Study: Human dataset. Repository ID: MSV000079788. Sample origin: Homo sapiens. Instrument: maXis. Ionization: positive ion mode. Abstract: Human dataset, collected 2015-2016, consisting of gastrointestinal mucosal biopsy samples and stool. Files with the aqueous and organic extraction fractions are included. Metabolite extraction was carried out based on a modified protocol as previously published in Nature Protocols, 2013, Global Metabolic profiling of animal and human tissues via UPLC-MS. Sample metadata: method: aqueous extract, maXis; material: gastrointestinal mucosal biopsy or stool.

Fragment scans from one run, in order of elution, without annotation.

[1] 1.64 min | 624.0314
strong (>30%): 622.029
medium (5-30%): 477.987 540.004
weak (<5%): 393.969 475.992 558.015

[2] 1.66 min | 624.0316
strong (>30%): 622.029
medium (5-30%): 540.005
weak (<5%): 393.969 477.988 558.015

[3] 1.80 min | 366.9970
strong (>30%): 163.026 189.044 277.092 321.121
medium (5-30%): 117.071 119.002 145.014 167.099 224.151 284.335 299.134 321.208 337.164 360.244

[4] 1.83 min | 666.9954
strong (>30%): 622.027
medium (5-30%): 540.008 602.016 623.027
weak (<5%): 136.071 152.056 193.049 329.982 380.893 455.982 457.983 475.982 540.150 582.025

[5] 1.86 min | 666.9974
strong (>30%): 622.027
medium (5-30%): 540.002 602.016 623.022
weak (<5%): 152.060 277.105 309.952 358.763 361.089 475.998 520.007 533.973 558.009 622.206

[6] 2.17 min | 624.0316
strong (>30%): 622.029
medium (5-30%): 540.004
weak (<5%): 393.968 475.991 477.987 558.015

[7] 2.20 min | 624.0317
strong (>30%): 622.029
medium (5-30%): 540.004
weak (<5%): 477.988 558.014

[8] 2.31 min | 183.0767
strong (>30%): 97.968
medium (5-30%): 100.932 113.963 114.960 116.971 117.976 118.942 123.017 127.973 139.051 141.959 154.101 163.033 175.957

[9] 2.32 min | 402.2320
strong (>30%): 115.958 133.969 247.931
medium (5-30%): 116.960 116.973 117.957 169.093 172.071 229.922 269.931 295.977 309.943 333.953 393.965

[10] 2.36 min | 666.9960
strong (>30%): 622.027 623.025
medium (5-30%): 331.955 335.774 336.973 414.687 415.969 475.980 540.001 559.022 602.017 621.759 622.409 624.023

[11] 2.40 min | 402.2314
strong (>30%): 115.959 226.120
medium (5-30%): 127.049 133.970 136.073 155.043 169.097 172.070 209.944 231.172 247.931 316.980 333.950 373.961

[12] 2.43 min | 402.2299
strong (>30%): 115.959 127.051 133.969 155.046 169.095 172.071
medium (5-30%): 98.959 117.959 177.976 186.965 231.166 247.927 347.001 373.960

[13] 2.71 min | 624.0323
strong (>30%): 622.029
medium (5-30%): 540.005
weak (<5%): 475.992 477.988 558.015

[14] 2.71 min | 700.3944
strong (>30%): 171.147 199.142 200.136 204.096 228.134 299.170 327.198 426.269 485.232
medium (5-30%): 186.086 225.194 398.277 497.306 700.401

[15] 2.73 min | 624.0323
strong (>30%): 622.029
medium (5-30%): 540.005
weak (<5%): 393.969 475.992 477.988 558.014

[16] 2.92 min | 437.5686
strong (>30%): 110.072 129.101 166.060 209.139 220.109 223.155 237.134 350.217
medium (5-30%): 120.065 164.116 180.113 240.132 251.149 351.217

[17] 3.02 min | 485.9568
strong (>30%): 110.071 129.102 189.086 217.079 251.148
medium (5-30%): 133.060 136.084 144.067 155.090 171.073 176.114 199.114 231.040 236.152

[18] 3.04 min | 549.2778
strong (>30%): 129.101 147.114 185.091 213.084 226.154 284.121 471.326
medium (5-30%): 127.051 161.089 173.055 181.098 201.121 246.184 383.191

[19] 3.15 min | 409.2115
strong (>30%): 110.069 132.083 159.090 170.057 186.120
medium (5-30%): 120.082 129.100 141.103 143.114 171.061 214.118 337.201 341.230 355.172

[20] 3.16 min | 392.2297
strong (>30%): 110.070 120.079 129.101 136.075 327.157 330.180
medium (5-30%): 127.085 130.085 147.112 178.137 200.106 247.928 249.040 311.162

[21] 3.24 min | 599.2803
strong (>30%): 110.071 167.081 212.103 238.116 308.172 309.169 407.236
medium (5-30%): 201.124 203.139 209.138 283.140 319.146 394.164 443.701

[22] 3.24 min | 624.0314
strong (>30%): 622.029
medium (5-30%): 540.005
weak (<5%): 477.988 558.014

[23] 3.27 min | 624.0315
strong (>30%): 622.028
medium (5-30%): 477.988 540.004 558.014
weak (<5%): 475.992

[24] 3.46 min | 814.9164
strong (>30%): 171.075 213.088 226.154 229.080 286.139 355.158 373.173 456.207 471.328 472.332 578.315 628.834 773.428 814.924

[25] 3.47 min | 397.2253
strong (>30%): 115.960 120.079 129.102 147.112 171.113 181.096 207.113 248.159 282.143
medium (5-30%): 110.069 130.069 136.073 199.106 230.149

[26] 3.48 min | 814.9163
strong (>30%): 171.076 226.153 246.178 284.123 286.138 355.159 373.170 383.191 456.210 471.325 578.312 578.807 773.433 814.917

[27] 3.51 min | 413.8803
strong (>30%): 110.072 129.101 131.082 156.009 157.062 203.066 204.133 209.103 223.156
medium (5-30%): 143.118 171.112 176.103 181.107 351.213

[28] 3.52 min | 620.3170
strong (>30%): 477.987 540.004
medium (5-30%): 289.941 331.952 351.959 393.969 395.965 413.975 415.970 455.986 457.983 475.993 541.006 558.015

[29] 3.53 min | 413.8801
strong (>30%): 108.045 110.071 129.101 143.115 156.011 157.059 209.100
medium (5-30%): 115.052 120.079 175.069 203.066 223.109 223.152 348.165

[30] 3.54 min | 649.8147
strong (>30%): 237.121
medium (5-30%): 106.051 110.074 120.067 129.101 136.075 146.058 156.006 156.076 238.123 262.113 265.117 266.124 367.139
